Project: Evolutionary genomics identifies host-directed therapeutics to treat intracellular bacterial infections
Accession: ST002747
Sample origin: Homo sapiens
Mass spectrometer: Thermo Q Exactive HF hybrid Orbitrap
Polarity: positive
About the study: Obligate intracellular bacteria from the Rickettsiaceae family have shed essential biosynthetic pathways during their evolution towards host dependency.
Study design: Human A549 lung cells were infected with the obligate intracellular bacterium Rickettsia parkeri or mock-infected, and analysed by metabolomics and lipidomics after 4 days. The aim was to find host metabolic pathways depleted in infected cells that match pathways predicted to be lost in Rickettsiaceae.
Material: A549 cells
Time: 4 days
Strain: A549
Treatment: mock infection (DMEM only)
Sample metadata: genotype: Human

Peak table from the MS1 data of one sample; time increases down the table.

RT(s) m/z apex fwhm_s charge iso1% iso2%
318 210.0582 2.9e5 56 - - -
318 212.0739 2.6e5 56 - - -
318 510.3561 2.4e5 6 - - -
319 520.3396 6.9e5 9 - - -
319 176.0374 2.9e5 16 - - -
319 160.1160 3.0e5 5 - - -
319 123.0552 2.0e6 56 - - -
319 234.0970 4.0e5 21 - - -
319 204.0865 3.8e5 8 - - -
319 215.1753 3.0e5 3 - - -
319 118.1226 2.6e5 15 - - -
319 196.1589 2.6e5 6 - - -
320 274.1758 2.3e6 11 1 15 -
320 510.3918 1.5e6 6 1 29 6
320 319.1319 4.1e5 10 - - -
320 760.5834 3.4e5 10 1 49 -
320 75.0998 3.3e5 18 - - -
320 228.1957 2.9e5 16 - - -
320 154.9901 2.6e5 13 - - -
320 214.0773 4.6e5 53 - - -
321 508.3758 2.6e6 7 1 28 -
321 554.3923 3.0e5 6 - - -
321 148.0967 2.9e5 13 - - -
321 124.0828 2.6e5 7 - - -
322 61.0398 1.3e6 49 - - -
322 518.3217 3.9e5 8 - - -
322 191.0373 3.7e5 2 - - -
322 219.1337 2.8e5 4 - - -
322 77.0390 3.3e5 11 - - -
322 480.3445 1.0e6 4 1 25 -
322 138.0912 3.4e5 6 - - -
323 88.0215 2.4e6 5 - - -
323 253.1180 1.8e6 3 1 14 -
323 466.2928 2.5e5 7 - - -
323 196.1793 2.3e5 5 - - -
323 304.1865 2.4e5 3 - - -
324 258.1698 1.4e6 3 1 17 -
324 166.0722 1.4e6 7 - - -
324 130.1590 6.8e5 44 - - -
324 290.9729 4.9e5 12 - - -
